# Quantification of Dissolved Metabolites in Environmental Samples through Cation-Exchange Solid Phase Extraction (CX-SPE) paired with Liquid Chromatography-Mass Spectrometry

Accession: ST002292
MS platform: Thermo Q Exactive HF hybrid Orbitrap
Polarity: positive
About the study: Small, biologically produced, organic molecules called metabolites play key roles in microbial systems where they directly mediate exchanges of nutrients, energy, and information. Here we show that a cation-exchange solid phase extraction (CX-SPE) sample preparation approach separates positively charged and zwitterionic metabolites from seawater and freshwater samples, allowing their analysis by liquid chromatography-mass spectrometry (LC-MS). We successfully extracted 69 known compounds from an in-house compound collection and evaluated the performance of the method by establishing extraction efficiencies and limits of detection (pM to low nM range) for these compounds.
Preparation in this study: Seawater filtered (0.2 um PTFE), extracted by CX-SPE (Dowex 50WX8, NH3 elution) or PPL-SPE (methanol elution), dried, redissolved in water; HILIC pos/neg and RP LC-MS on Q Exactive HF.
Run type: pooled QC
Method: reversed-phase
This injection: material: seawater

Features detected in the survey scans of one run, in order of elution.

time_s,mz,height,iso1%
218,316.064,1.3e5,20
218,162.091,1.5e5,-
218,136.076,8.7e4,-
218,461.315,6.5e4,-
218,415.254,2.0e5,20
218,92.523,8.4e4,-
219,149.023,1.2e5,-
219,437.236,4.6e5,18
219,113.060,3.3e5,-
219,460.312,3.0e5,-
219,241.105,2.1e5,13
219,264.181,1.9e5,13
219,226.180,1.7e5,17
219,236.149,1.1e5,-
219,453.210,9.1e4,-
219,185.117,6.4e4,-
219,219.123,1.0e5,-
220,188.563,2.3e5,-
221,204.139,6.6e4,-
222,446.260,2.7e5,20
223,195.088,7.6e4,-
223,169.057,6.2e4,-
223,173.081,5.3e5,10
223,141.037,9.9e4,-
224,446.552,2.5e5,36
224,438.555,1.9e5,30
224,155.070,1.3e5,-
224,111.044,8.3e4,-
226,124.076,9.3e4,-
226,168.138,5.9e5,-
226,188.563,2.4e5,-
227,102.533,1.1e5,-
227,188.563,2.6e5,-
227,268.104,1.2e5,-
228,149.023,1.3e5,-
228,177.040,1.0e5,-
229,216.096,1.8e5,-
229,102.533,1.3e5,-
229,167.086,1.9e5,-
230,195.081,1.3e5,-
230,213.092,1.5e5,-
230,316.064,1.3e5,-
231,102.533,1.0e5,-
231,506.318,2.9e5,22
231,151.091,9.6e4,-
232,138.091,2.9e5,8
232,91.028,1.1e5,-
232,322.051,1.8e5,20
232,159.065,1.6e5,-
232,264.144,9.3e4,-
232,236.113,2.2e5,-
232,162.055,1.9e5,-
232,131.107,7.7e4,-
232,241.068,6.8e4,-
232,210.538,6.1e4,-
233,172.133,4.0e5,12
233,213.110,2.4e5,-
233,228.136,5.6e5,-
233,191.128,3.9e5,10
233,127.016,3.6e5,-
233,205.060,3.1e5,-
233,236.186,2.8e5,-
233,101.060,2.8e5,-
233,223.046,2.4e5,11
233,208.154,1.1e5,-
233,140.011,1.6e5,-
234,170.118,5.5e5,9
234,188.128,3.5e5,10
234,109.102,1.8e5,-
234,210.110,9.1e4,-
234,124.112,9.0e4,-
234,230.175,8.2e4,-
234,202.144,6.4e4,-
234,142.123,2.2e5,-
234,167.107,1.9e5,-
234,217.191,1.4e5,-
234,125.096,8.4e4,-
234,233.186,1.9e5,-
234,151.080,1.5e5,-
234,135.097,1.2e5,-
234,185.117,8.1e4,-
235,188.563,2.6e5,13
235,141.037,1.6e5,-
235,152.017,1.9e5,-
235,102.533,1.2e5,-
235,194.115,8.8e4,-
238,102.533,1.3e5,-
239,190.050,1.3e5,-
239,314.085,9.7e4,-
239,237.149,3.9e5,16
239,188.564,2.7e5,-
240,224.186,2.5e5,9
240,229.141,1.9e5,15
240,200.165,1.6e5,-
240,252.217,4.7e5,12
240,255.944,1.3e5,-
241,139.112,1.4e5,-
241,188.564,3.0e5,-
241,226.180,2.7e5,14
242,165.091,6.2e4,-
242,102.533,1.4e5,-
242,157.122,7.6e4,-
243,111.021,2.5e5,-
243,230.118,6.6e4,-
243,102.533,1.2e5,-
244,223.046,2.5e5,11
244,268.104,7.3e4,-
245,102.533,1.3e5,-
246,102.533,1.3e5,-
247,188.563,3.0e5,-
247,197.117,9.3e4,-
247,115.958,7.7e4,-
247,140.107,6.8e4,-
248,257.136,2.0e5,15
248,280.212,1.7e5,-
248,235.154,1.6e5,-
248,252.181,6.2e4,-
249,225.160,9.0e4,-
249,459.280,2.1e5,21
250,481.262,3.2e5,26
250,504.338,3.2e5,24
250,204.102,1.1e5,-
250,199.097,6.3e4,-
250,102.533,1.3e5,-
251,102.533,1.3e5,-
252,188.563,2.6e5,-
252,313.049,1.0e5,-
253,151.112,1.1e5,-
253,177.091,7.7e4,-
253,490.286,2.7e5,20
253,206.118,9.6e4,-
253,130.123,2.9e5,-
253,145.065,8.6e4,-
254,169.122,1.1e5,-
254,252.080,2.8e5,20
254,102.533,1.5e5,-
254,382.150,1.3e5,-
254,405.135,9.0e4,-
254,138.995,6.1e4,-
254,231.567,1.8e5,-
255,153.055,3.2e5,10
256,550.344,3.2e5,29
256,188.563,3.2e5,-
257,185.117,8.8e4,-
257,102.533,1.6e5,-
257,107.086,1.3e5,-
257,149.060,9.9e4,-
257,555.299,6.6e4,-
257,174.055,6.6e4,-
257,183.186,1.2e5,-
257,171.138,6.9e4,-
257,235.075,6.5e4,-
257,135.117,6.4e4,-
258,188.563,3.2e5,-
258,226.180,1.3e5,-
258,153.127,6.7e4,-
258,162.091,1.6e5,-
259,123.965,3.4e5,-
259,103.956,3.4e5,-
259,194.118,1.6e5,-
259,140.101,9.6e4,-
259,135.097,3.0e5,15
259,105.954,1.4e5,-
259,145.979,7.8e4,-
259,200.128,6.9e4,-
260,121.065,1.1e5,-
260,183.102,1.0e5,-
260,313.137,8.6e4,-
260,205.084,7.5e4,-
261,155.107,1.1e5,-
261,124.112,8.4e4,-
261,188.563,3.0e5,-
261,169.134,1.1e5,-
262,205.097,1.0e5,-
262,207.088,2.5e5,10
263,206.082,1.7e5,-
263,409.005,7.6e4,-
264,188.563,2.5e5,-
264,224.128,1.4e5,-
266,168.138,1.9e5,-
266,273.181,8.4e4,-
266,152.055,7.3e4,-
266,322.186,6.1e4,-
267,230.175,6.1e4,-
268,159.117,1.3e5,-
268,143.107,8.9e4,-
268,308.207,6.5e4,-
268,263.149,6.2e4,-
268,328.100,4.9e5,22
268,125.096,9.8e4,-
268,280.176,8.6e4,-
268,135.081,7.9e4,-
268,285.131,7.9e4,-
268,187.050,6.6e4,-
269,206.118,1.2e5,-
269,105.034,7.3e4,-
270,351.077,1.4e5,-
271,503.307,1.7e5,28
271,525.289,2.5e5,22
271,548.365,1.9e5,30
